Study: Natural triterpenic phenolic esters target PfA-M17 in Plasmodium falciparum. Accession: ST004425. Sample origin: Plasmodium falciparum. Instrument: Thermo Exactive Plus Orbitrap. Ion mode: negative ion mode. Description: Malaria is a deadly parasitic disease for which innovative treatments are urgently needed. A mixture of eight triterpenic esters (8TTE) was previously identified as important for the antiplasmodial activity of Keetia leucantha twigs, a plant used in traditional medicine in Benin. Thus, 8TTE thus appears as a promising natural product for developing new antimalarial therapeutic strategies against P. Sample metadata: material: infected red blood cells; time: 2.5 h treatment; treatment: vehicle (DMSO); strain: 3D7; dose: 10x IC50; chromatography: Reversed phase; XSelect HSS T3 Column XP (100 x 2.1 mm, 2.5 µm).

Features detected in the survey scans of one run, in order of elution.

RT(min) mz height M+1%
8.97 159.964 5.0e5 -
8.98 161.913 4.1e5 -
8.98 254.134 3.9e5 9
8.99 155.009 7.3e5 6
9.02 103.040 1.5e6 -
9.05 188.017 1.4e6 4
9.06 119.946 4.3e5 -
9.10 249.054 2.9e6 10
9.10 146.966 5.7e5 -
9.11 184.001 2.8e6 4
9.11 96.969 2.2e6 -
9.11 205.982 4.9e5 -
9.13 223.019 3.1e6 7
9.13 185.042 2.9e6 7
9.13 217.002 1.5e6 -
9.13 159.065 1.2e6 -
9.13 181.009 1.1e6 -
9.13 156.990 9.9e5 -
9.13 142.019 9.9e5 -
9.13 171.027 6.6e5 7
9.13 116.972 5.9e5 -
9.13 229.011 3.9e5 -
9.14 89.024 1.4e6 -
9.14 100.040 1.1e6 -
9.14 178.972 1.0e6 -
9.14 99.006 9.5e5 -
9.15 219.086 2.7e6 10
9.15 155.001 1.2e6 2
9.15 127.001 1.2e6 -
9.15 194.094 8.5e5 9
9.15 195.042 7.0e5 7
9.15 211.073 6.5e5 10
9.15 158.081 4.1e5 -
9.16 87.008 1.1e6 -
9.17 89.024 1.3e6 -
9.18 110.975 4.9e5 -
9.21 100.040 1.1e6 -
9.21 155.032 7.3e5 -
9.23 322.043 7.5e5 11
9.26 100.040 1.1e6 -
9.27 113.021 5.3e5 -
9.29 169.011 1.4e6 5
9.31 87.008 3.6e6 4
9.31 100.040 1.1e6 -
9.31 103.003 3.9e5 -
9.33 115.039 1.4e6 -
9.37 115.039 1.6e6 6
9.38 100.040 1.3e6 -
9.38 540.051 4.3e5 17
9.40 662.600 9.1e5 11
9.43 100.040 1.3e6 -
9.47 141.091 6.2e5 11
9.52 308.124 4.9e5 17
9.54 230.175 1.1e6 -
9.58 200.165 2.7e6 -
9.58 217.002 1.4e6 -
9.59 215.183 3.3e6 -
9.59 223.019 2.0e6 -
9.60 218.138 2.8e6 -
9.65 276.197 1.9e6 -
9.65 230.175 1.2e6 -
9.71 215.183 3.4e6 -
9.71 259.021 7.1e5 7
9.73 177.076 7.4e5 8
9.75 173.002 4.0e5 6
9.80 214.175 4.2e5 -
9.84 161.045 7.7e5 7
9.86 223.019 2.0e6 -
9.87 158.118 4.1e6 -
9.90 223.019 2.0e6 -
9.96 214.176 4.6e5 -
10.01 200.165 2.8e6 -
10.04 168.990 1.4e6 3
10.08 145.050 2.4e6 8
10.08 227.053 4.3e5 8
10.08 127.039 4.1e5 -
10.09 215.183 3.8e6 -
10.10 200.165 2.7e6 -
10.11 214.176 4.3e5 -
10.28 214.176 4.7e5 -
10.33 200.165 3.2e6 -
10.33 223.019 2.0e6 -
10.33 214.175 5.8e5 -
10.39 200.165 3.4e6 -
10.42 245.113 8.8e5 10
10.46 352.063 4.3e5 14
10.48 223.019 1.9e6 -
10.49 200.165 3.3e6 -
10.59 233.102 1.5e6 -
10.63 200.165 3.5e6 -
10.63 282.167 4.3e5 16
10.64 230.175 1.7e6 -
10.64 143.034 6.3e5 6
10.66 214.186 4.1e5 -
10.67 214.175 5.6e5 -
10.71 310.168 9.5e5 -
10.73 200.165 3.3e6 -
10.73 223.019 2.1e6 -
10.74 177.076 2.2e6 -
10.74 242.175 9.0e5 -
